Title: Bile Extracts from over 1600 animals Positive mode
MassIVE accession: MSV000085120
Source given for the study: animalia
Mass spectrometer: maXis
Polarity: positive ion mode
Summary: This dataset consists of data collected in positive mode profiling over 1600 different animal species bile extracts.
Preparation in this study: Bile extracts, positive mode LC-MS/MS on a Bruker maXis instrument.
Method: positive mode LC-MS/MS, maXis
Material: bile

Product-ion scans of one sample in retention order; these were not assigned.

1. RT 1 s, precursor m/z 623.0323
540.007	100
623.032	96
477.992	39
558.017	33
393.969	23
475.994	19
455.985	18
415.972	15
413.978	14
331.954	13
541.009	11
351.961	8
457.982	8
289.946	7
373.966	6
329.957	6
478.984	5
291.940	5
287.948	5
333.952	5
395.969	4
353.956	4
332.953	4
559.019	4
352.942	4
475.922	4
245.942	4
247.931	4

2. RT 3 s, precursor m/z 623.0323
623.032	100
540.005	94
477.989	40
558.018	38
393.971	26
475.994	22
455.988	21
413.979	16
415.974	14
541.010	13
331.951	12
289.942	9
351.961	7
478.986	7
457.982	7
373.967	7
287.949	6
329.956	6
290.926	6
395.969	6
559.016	6
125.993	5
333.947	5
391.973	4
353.954	4
269.939	4
371.970	4
245.938	4

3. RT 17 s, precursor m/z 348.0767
221.018	100
104.107	23
280.090	21
222.018	8
198.977	5

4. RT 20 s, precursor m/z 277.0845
221.019	100
104.108	38
216.977	14
184.076	12
240.101	8
240.066	5
190.962	5

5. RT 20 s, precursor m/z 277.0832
221.019	100
104.110	40
184.072	11
216.981	10
240.087	4
149.026	4
258.118	4
145.097	4
125.000	4
246.985	3
180.955	3
146.983	3

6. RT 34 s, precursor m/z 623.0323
540.007	100
623.033	84
477.990	43
558.016	31
475.995	28
393.969	25
455.986	21
331.957	17
413.976	15
415.973	12
541.008	11
289.942	9
457.984	7
290.928	6
351.960	6
291.941	6
478.996	6
311.946	5
559.017	5
373.969	5
494.004	5
353.953	5
333.948	5
411.984	5
395.967	4
287.940	4
602.025	4
269.937	4

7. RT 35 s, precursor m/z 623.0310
540.006	100
623.032	89
558.018	34
477.988	31
475.995	26
393.969	24
455.985	19
415.971	16
541.002	14
413.978	12
331.956	12
457.985	9
289.941	9
395.963	8
351.964	8
373.964	8
269.936	6
329.959	6
290.929	6
292.921	5
354.939	5
478.977	5
291.934	5
371.969	5
353.957	5
267.943	4
559.019	4
245.939	4

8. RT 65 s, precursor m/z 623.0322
540.004	100
623.030	88
477.988	42
558.019	36
475.992	28
393.971	27
455.987	23
413.978	18
415.974	16
331.955	12
351.963	12
541.004	11
457.981	8
269.936	7
245.940	6
559.026	6
289.947	6
352.944	5
353.954	5
333.954	5
373.962	5
287.946	5
290.929	5
309.948	4
395.963	4
125.993	4
349.961	4
291.936	4

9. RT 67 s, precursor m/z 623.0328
540.006	100
623.032	89
477.988	40
558.019	30
393.972	26
475.991	22
455.988	18
415.971	14
413.977	14
541.006	13
351.963	13
331.948	11
289.943	8
287.950	7
457.983	6
373.959	6
125.992	5
559.020	5
333.950	5
416.958	5
478.983	5
353.960	5
352.944	5
291.934	5
269.935	4
311.942	4
245.937	4
411.990	4

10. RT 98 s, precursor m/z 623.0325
540.005	100
623.032	90
477.991	39
558.015	34
393.971	25
475.993	23
455.988	21
413.977	17
415.972	17
331.952	14
541.008	13
351.960	9
269.938	8
457.978	7
289.941	6
291.940	6
333.943	5
287.948	5
559.026	4
329.958	4
395.966	4
309.949	4
311.950	4
373.958	4
478.984	4
354.946	4
353.957	4
349.964	4

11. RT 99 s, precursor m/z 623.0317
540.007	100
623.030	93
477.988	41
558.017	40
455.987	29
393.974	27
475.990	21
413.978	19
415.973	15
331.953	14
541.007	13
289.944	11
457.983	9
351.959	9
291.938	7
287.948	7
395.967	6
269.935	6
329.959	6
353.957	6
478.986	5
311.950	5
247.932	5
373.963	5
292.927	5
352.943	5
391.973	5
559.017	4

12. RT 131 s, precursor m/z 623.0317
540.008	100
623.032	85
477.990	38
558.018	32
393.971	23
475.996	22
455.988	21
415.972	13
541.011	13
413.976	11
331.953	10
351.961	10
289.944	9
457.979	7
291.938	6
353.953	5
373.961	5
329.960	5
333.950	5
204.977	5
290.930	4
478.974	4
352.944	4
274.928	4
559.029	4
269.937	4
349.967	4
245.937	4

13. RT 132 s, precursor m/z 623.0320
540.004	100
623.032	93
477.987	41
558.013	36
475.995	25
393.970	25
455.987	23
413.978	20
331.955	18
415.972	17
541.010	12
351.961	11
289.939	8
291.944	7
329.957	7
457.979	7
373.969	6
478.983	6
395.962	5
204.976	5
290.927	5
269.937	5
349.965	5
311.947	5
309.950	5
416.964	5
287.948	4
353.956	4

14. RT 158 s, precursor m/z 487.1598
301.075	100
209.080	47
210.088	14
302.077	13
184.070	8
226.026	8
105.119	7
343.043	6
185.075	5
104.108	5
303.071	5
261.062	5
207.007	5
292.003	5
191.046	4
382.093	4
219.058	4
319.084	4
188.090	4

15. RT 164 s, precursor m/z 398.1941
184.074	100
398.196	29
181.026	26
124.999	18
240.102	18
240.063	13
380.187	9
133.973	8
95.087	7
362.160	7
213.989	7
337.210	7
159.005	7
248.924	6
344.035	6
184.140	6
151.985	6
185.078	6
221.113	6
167.030	6
339.202	6
218.127	5

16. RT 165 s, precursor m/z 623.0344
540.006	100
623.032	87
477.988	38
558.018	33
393.970	22
475.993	21
455.987	21
415.971	15
413.974	14
331.953	14
541.014	12
351.960	8
289.944	8
290.930	7
287.946	7
457.987	7
395.968	6
353.958	5
274.932	5
333.948	5
373.960	5
291.937	4
539.881	4
349.968	4
269.943	4
204.974	4
559.014	4
125.990	4

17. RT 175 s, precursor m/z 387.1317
249.065	100
231.052	94
213.044	13
250.069	8
195.038	8
232.058	7
254.066	6
272.079	5
193.037	5
233.061	3

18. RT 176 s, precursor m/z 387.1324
231.053	100
249.066	97
213.044	25
250.064	11
232.059	7
195.031	6
272.085	6
193.041	4
254.070	4
248.996	4
251.072	3

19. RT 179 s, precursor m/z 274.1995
215.128	100
125.094	12
231.054	11
139.109	6
216.123	6
165.053	6
157.093	5
182.093	5
135.036	5
132.051	5
163.044	4
95.083	4

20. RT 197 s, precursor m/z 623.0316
540.006	100
623.033	97
477.989	43
558.018	34
475.993	27
393.972	25
455.988	24
331.955	15
415.970	15
413.971	14
541.010	14
351.959	12
457.983	7
289.939	6
478.990	6
269.939	6
291.936	6
125.990	5
329.951	5
290.928	5
287.947	5
559.021	5
333.953	5
395.962	5
373.966	5
352.942	5
416.962	4
353.952	4

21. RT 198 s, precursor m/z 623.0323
540.006	100
623.030	80
477.990	42
558.015	32
475.991	25
393.968	23
455.991	21
415.972	16
331.955	14
413.978	12
541.012	11
289.942	9
351.957	8
539.903	7
395.967	6
457.988	6
353.961	5
478.995	5
291.941	5
287.950	5
274.933	4
290.932	4
559.008	4
373.961	4
333.947	4
269.936	4
391.974	4
309.954	4

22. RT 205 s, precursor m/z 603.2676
263.080	100
415.163	81
245.070	25
416.165	17
264.083	10
227.058	8
281.092	6
286.099	5
433.172	4
417.168	3

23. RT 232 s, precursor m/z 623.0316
540.006	100
623.032	89
477.989	36
558.012	27
393.969	23
475.994	16
455.983	16
413.974	15
541.011	12
415.974	12
331.954	10
351.961	8
289.944	6
333.954	6
457.985	6
353.952	5
269.932	5
373.964	4
559.014	4
267.943	4
352.951	4
247.931	4
287.948	4
309.952	4
478.982	4
125.988	4
395.969	3
329.953	3

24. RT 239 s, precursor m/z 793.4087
793.408	100
104.109	36
184.075	19
791.383	16
668.394	15
669.394	15
240.100	14
775.394	12
776.398	9
240.071	8
258.111	7
667.391	7
608.245	6
650.378	5
666.362	4
181.030	4
105.107	4
624.232	4
791.228	4
410.158	3
351.239	3
333.184	3
772.300	3
452.150	3
345.110	3
386.076	3
592.251	3
668.273	3

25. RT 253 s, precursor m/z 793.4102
793.409	100
104.108	26
184.074	12
240.100	12
775.408	11
668.403	10
776.402	7
669.395	4
667.411	4
258.101	3
777.406	2
775.303	2
667.379	2
670.399	2
776.328	2
578.318	2
759.407	2
181.029	2
778.403	2
194.075	2
614.261	2
464.276	2
105.119	1
482.287	1
777.363	1
534.296	1
240.041	1
248.087	1

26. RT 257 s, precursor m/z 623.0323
540.006	100
623.033	90
477.988	36
558.017	34
393.970	26
475.992	23
455.987	22
413.975	16
415.971	14
331.953	11
541.008	11
351.961	10
289.944	8
457.984	7
290.930	6
478.984	6
353.958	6
269.939	5
287.949	5
373.960	5
349.963	5
395.968	4
291.938	4
309.947	4
125.992	4
559.012	4
333.949	4
391.975	3

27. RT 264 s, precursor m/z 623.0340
540.007	100
623.034	99
477.989	35
558.020	32
475.992	19
455.985	19
393.970	18
415.970	15
413.976	13
541.010	12
331.952	12
351.956	9
289.939	6
457.983	6
478.990	5
559.020	5
269.935	5
352.945	5
329.962	5
247.936	4
287.949	4
274.929	4
291.938	4
391.974	4
395.968	4
373.965	3
333.948	3

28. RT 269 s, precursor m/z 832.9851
538.320	100
520.308	63
556.329	50
539.322	33
502.298	32
521.311	21
536.304	17
557.332	16
554.314	11
503.301	11
540.321	10
395.295	8
377.284	7
522.311	6
537.307	6
558.330	5
555.318	4
518.296	4
504.300	4
420.221	3

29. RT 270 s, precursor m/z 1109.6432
556.329	100
538.319	84
557.333	28
520.308	26
539.323	25
502.298	10
521.310	8
558.332	7
540.322	7
554.313	4

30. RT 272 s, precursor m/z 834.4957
538.319	100
520.308	62
556.330	47
539.322	34
502.298	34
521.311	21
557.331	16
503.302	11
540.321	11
395.293	9
377.283	8
522.312	7
558.330	6
504.299	4
396.299	3
